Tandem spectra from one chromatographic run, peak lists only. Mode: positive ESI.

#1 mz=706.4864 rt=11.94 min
706.487 → 999; 365.137 → 32; 226.953 → 32; 158.965 → 9; 704.556 → 5; 447.296 → 5

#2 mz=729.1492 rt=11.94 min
706.487 → 999; 706.153 → 944; 725.589 → 678; 706.821 → 549; 726.593 → 509; 707.154 → 323; 707.489 → 167; 727.596 → 154; 707.820 → 35; 706.391 → 33; 226.951 → 27; 706.699 → 21

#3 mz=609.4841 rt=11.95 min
327.228 → 999; 609.485 → 357; 328.232 → 175; 606.512 → 82; 129.988 → 77; 607.523 → 51; 226.955 → 47; 607.914 → 32; 329.234 → 28; 606.434 → 23

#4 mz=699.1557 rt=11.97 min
226.953 → 999; 695.729 → 342; 158.965 → 293; 695.580 → 267; 696.218 → 252; 696.716 → 241; 696.587 → 237; 696.473 → 190; 696.964 → 168; 695.970 → 165; 362.927 → 150; 695.479 → 142; 697.468 → 130; 438.293 → 126; 697.211 → 125; 409.265 → 117; 697.581 → 117; 697.533 → 115; 467.308 → 114; 447.291 → 109; 496.325 → 108; 380.253 → 108; 685.700 → 107; 680.716 → 96; 680.475 → 91; 90.978 → 86; 680.971 → 79; 309.278 → 77

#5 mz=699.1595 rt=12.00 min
226.951 → 999; 696.589 → 252; 695.730 → 202; 695.581 → 180; 696.231 → 180; 695.978 → 159; 696.966 → 141; 696.716 → 135; 158.964 → 133; 362.926 → 119; 380.245 → 112; 696.466 → 104; 697.591 → 104; 684.967 → 91; 496.326 → 90; 695.484 → 81; 680.970 → 79; 697.464 → 76; 409.264 → 73; 409.775 → 72; 90.978 → 72; 438.295 → 71; 680.469 → 62; 680.716 → 61; 309.282 → 60; 447.296 → 57; 525.351 → 57; 685.707 → 57

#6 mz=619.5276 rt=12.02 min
619.529 → 999; 617.509 → 54; 616.581 → 51; 540.005 → 33; 616.472 → 29; 617.373 → 26; 226.950 → 20; 158.963 → 19; 616.520 → 18; 455.987 → 18; 129.988 → 18; 477.990 → 16; 349.966 → 13; 558.024 → 13; 617.859 → 12; 362.928 → 11

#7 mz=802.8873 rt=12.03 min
802.886 → 999; 783.538 → 388; 783.872 → 382; 784.210 → 266; 226.954 → 224; 784.544 → 162; 799.540 → 93; 784.879 → 74; 158.964 → 73; 799.207 → 61; 799.633 → 56; 799.884 → 52; 790.780 → 47; 765.269 → 44; 800.045 → 39; 791.019 → 39; 789.032 → 38; 755.508 → 37; 788.009 → 37; 766.011 → 35; 787.529 → 35; 798.882 → 35; 265.961 → 34; 801.334 → 33; 784.120 → 31; 800.541 → 29; 766.254 → 29; 783.964 → 29

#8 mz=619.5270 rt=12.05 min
619.528 → 999; 226.953 → 34; 616.577 → 32; 539.999 → 28; 617.514 → 27; 558.014 → 20; 158.965 → 19; 616.481 → 18; 617.464 → 17; 617.378 → 15; 216.923 → 13; 490.295 → 13; 617.431 → 12; 393.975 → 9; 478.001 → 9

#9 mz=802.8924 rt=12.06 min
802.887 → 999; 783.875 → 365; 226.952 → 272; 784.215 → 237; 783.539 → 205; 784.547 → 92; 799.537 → 84; 158.966 → 69; 799.223 → 58; 784.876 → 55; 265.966 → 49; 362.923 → 48; 799.626 → 45; 790.541 → 43; 755.511 → 40; 187.040 → 38; 799.942 → 37; 790.784 → 35; 766.761 → 33; 755.178 → 31; 792.518 → 31; 766.259 → 30; 788.522 → 30; 639.547 → 29; 243.943 → 27; 791.029 → 27; 800.999 → 27; 791.529 → 26

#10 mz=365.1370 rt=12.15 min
90.977 → 999; 158.965 → 825; 226.953 → 357; 365.137 → 274; 184.888 → 55; 159.965 → 41

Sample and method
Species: Homo sapiens
Instrument: impact
Material: Urine
Method: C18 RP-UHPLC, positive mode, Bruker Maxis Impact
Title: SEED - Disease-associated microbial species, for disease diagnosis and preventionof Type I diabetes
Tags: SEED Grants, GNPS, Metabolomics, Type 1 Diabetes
